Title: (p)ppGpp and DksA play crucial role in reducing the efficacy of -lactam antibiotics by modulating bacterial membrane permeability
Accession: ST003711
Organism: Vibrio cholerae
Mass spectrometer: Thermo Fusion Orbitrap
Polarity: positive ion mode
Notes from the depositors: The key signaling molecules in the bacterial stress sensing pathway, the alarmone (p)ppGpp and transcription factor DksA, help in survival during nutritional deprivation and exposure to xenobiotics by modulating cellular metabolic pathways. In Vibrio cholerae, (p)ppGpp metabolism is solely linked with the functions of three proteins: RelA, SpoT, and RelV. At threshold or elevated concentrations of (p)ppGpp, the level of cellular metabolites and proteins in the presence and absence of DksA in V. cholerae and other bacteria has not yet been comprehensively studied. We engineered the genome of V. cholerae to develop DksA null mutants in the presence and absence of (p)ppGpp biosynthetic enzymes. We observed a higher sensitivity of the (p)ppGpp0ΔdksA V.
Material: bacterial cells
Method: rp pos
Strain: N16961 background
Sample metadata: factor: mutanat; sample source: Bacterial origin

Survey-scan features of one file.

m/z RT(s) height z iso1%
765.4652 713 2.0e4 - -
790.4464 713 1.8e4 - -
103.0067 713 1.7e4 - -
802.4911 713 1.5e4 - -
817.4666 713 1.4e4 - -
784.4976 713 1.0e4 - -
379.7349 713 1.0e4 - -
415.1827 713 9.9e3 - -
557.5333 713 8.7e3 - -
233.0768 713 7.2e3 - -
88.9911 715 3.2e4 - -
153.0051 715 1.2e4 - -
175.9852 715 1.0e4 - -
335.1653 715 9.7e3 - -
371.1629 715 7.4e3 - -
218.0280 715 6.4e3 - -
166.9849 717 4.9e4 - -
381.2976 717 4.7e4 1 21
120.9809 717 4.7e4 - -
162.9737 717 4.0e4 - -
120.9788 717 2.9e4 - -
330.3367 717 2.1e4 - -
153.0071 717 1.6e4 - -
143.9969 717 1.5e4 - -
345.1949 717 1.4e4 - -
358.3680 717 1.0e4 - -
443.2681 717 8.8e3 - -
317.1273 717 8.8e3 - -
197.1148 717 8.1e3 - -
791.4814 717 8.0e3 - -
214.1131 717 6.7e3 - -
103.9782 719 3.6e4 - -
134.0355 719 3.1e4 - -
255.0588 719 2.9e4 - -
285.1911 719 2.2e4 - -
121.0165 719 1.3e4 - -
357.1471 719 1.2e4 - -
301.1326 719 1.2e4 - -
88.9527 719 1.1e4 - -
80.9480 719 1.0e4 - -
121.9887 719 8.9e3 - -
199.0941 719 8.8e3 - -
175.0358 719 8.7e3 - -
207.0628 719 7.1e3 - -
301.1411 720 4.4e4 - -
142.9494 720 3.9e4 - -
125.9863 720 3.7e4 - -
359.2105 720 2.4e4 - -
144.9482 720 2.3e4 - -
177.0071 720 2.1e4 - -
167.0227 720 1.6e4 - -
71.9520 720 1.5e4 - -
277.0959 720 1.4e4 - -
136.0044 720 1.3e4 - -
442.3010 720 1.2e4 - -
197.0178 720 9.7e3 - -
256.0792 720 9.4e3 - -
371.1741 720 8.0e3 - -
482.3242 720 7.1e3 - -
172.9787 722 3.6e4 - -
398.2415 722 3.2e4 - -
174.9756 722 2.2e4 - -
437.1936 722 2.0e4 - -
152.9693 722 2.0e4 - -
151.0452 722 1.6e4 - -
180.9842 722 1.6e4 - -
160.9600 722 1.6e4 - -
138.9894 722 1.5e4 - -
162.9588 722 1.5e4 - -
302.3054 722 1.4e4 - -
105.0398 722 1.3e4 - -
219.0540 722 1.1e4 - -
206.1023 722 1.1e4 - -
325.1352 722 9.3e3 - -
247.0853 722 9.0e3 - -
432.2381 722 7.6e3 - -
252.9612 722 5.9e3 - -
70.9806 724 2.3e4 - -
376.2595 724 2.0e4 - -
103.0068 724 1.5e4 - -
141.0908 724 9.8e3 - -
393.2860 724 9.8e3 - -
121.0174 724 9.5e3 - -
194.9999 724 8.6e3 - -
236.9151 724 7.4e3 - -
263.9340 724 6.4e3 - -
318.1589 724 6.1e3 - -
238.9455 724 4.9e3 - -
441.2976 726 4.1e4 - -
158.9630 726 3.1e4 - -
157.0836 726 3.0e4 - -
144.9809 726 1.9e4 - -
219.0275 726 9.0e3 - -
81.0171 726 7.5e3 - -
299.2469 726 7.2e3 - -
102.0093 726 7.1e3 - -
171.1014 726 6.5e3 - -
239.0890 726 6.2e3 - -
179.1043 726 6.0e3 - -
220.9348 726 5.8e3 - -
449.3602 726 5.7e3 - -
227.8959 726 5.5e3 - -
186.1182 726 4.0e3 - -
184.0580 727 4.3e4 - -
310.2070 727 1.8e4 - -
176.9744 727 1.5e4 - -
140.0319 727 1.4e4 - -
107.9669 727 1.3e4 - -
167.1066 727 1.3e4 - -
246.9438 727 1.1e4 - -
181.0020 727 8.7e3 - -
255.1357 727 7.2e3 - -
271.0327 727 6.7e3 - -
224.9662 727 6.2e3 - -
237.1460 727 5.6e3 - -
360.3189 727 5.3e3 - -
195.0991 727 4.7e3 - -
257.1359 729 1.1e4 - -
216.1288 729 5.6e3 - -
457.2714 729 5.5e3 - -
141.0139 731 4.3e4 - -
148.9758 731 3.5e4 - -
240.1651 731 1.5e4 - -
325.1776 731 9.1e3 - -
273.2061 731 7.0e3 - -
267.2320 731 4.1e3 - -
123.0034 733 2.5e4 - -
113.0190 733 1.5e4 - -
274.2741 733 1.1e4 - -
277.2650 733 8.9e3 - -
415.2116 733 7.7e3 - -
187.0013 733 5.5e3 - -
200.0320 733 5.4e3 - -
181.0835 733 5.0e3 - -
315.1568 733 4.1e3 - -
255.1721 735 2.3e4 - -
241.2049 735 7.7e3 - -
302.9437 735 4.6e3 - -
164.1362 735 4.5e3 - -
144.9921 735 4.3e3 - -
306.2429 736 6.8e3 - -
295.2244 736 6.1e3 - -
237.1824 738 1.1e4 - -
175.9884 738 6.5e3 - -
233.0769 738 6.5e3 - -
118.0945 738 4.8e3 - -
352.2823 738 4.1e3 - -
313.2140 740 2.0e4 - -
299.1983 740 1.5e4 - -
173.0785 740 7.4e3 - -
242.2195 740 4.5e3 - -
181.0495 740 4.3e3 - -
205.1223 740 3.9e3 - -
205.0119 742 1.5e4 - -
469.0992 742 5.7e3 - -
173.9615 742 4.5e3 - -
483.0762 742 3.8e3 - -
192.0084 743 6.6e3 - -
116.0166 743 6.2e3 - -
155.0703 743 3.8e3 - -
136.9896 747 2.0e4 - -
159.9823 747 1.1e4 - -
277.2139 747 6.3e3 - -
151.0054 747 5.0e3 - -
90.9768 747 4.5e3 - -
175.1114 747 3.3e3 - -
167.1066 749 1.4e4 - -
251.2006 749 5.4e3 - -
270.2509 749 4.6e3 - -
141.0660 749 4.0e3 - -
135.0233 751 2.6e4 - -
139.0546 751 1.2e4 - -
213.0006 751 1.0e4 - -
227.1642 751 5.2e3 - -
265.2164 751 4.2e3 - -
195.0997 751 4.1e3 - -
104.0788 751 3.8e3 - -
149.9974 752 1.5e4 - -
172.9787 752 1.0e4 - -
183.1014 752 8.6e3 - -
305.1904 752 6.4e3 - -
129.0544 752 4.5e3 - -
241.2047 754 7.3e3 - -
151.0752 754 6.2e3 - -
201.1122 754 3.8e3 - -
150.0059 756 1.3e4 - -
217.0319 756 1.2e4 - -
173.9615 756 4.1e3 - -
199.0214 756 4.0e3 - -
305.2518 756 3.5e3 - -
122.9296 756 3.3e3 - -
477.1464 758 2.8e4 1 37
158.0965 758 5.8e3 - -
158.0812 758 5.0e3 - -
137.0596 758 4.3e3 - -
107.0285 759 7.9e3 - -
231.0112 759 6.2e3 - -
168.0165 759 4.9e3 - -
194.1469 759 3.0e3 - -
196.0029 761 9.8e3 - -
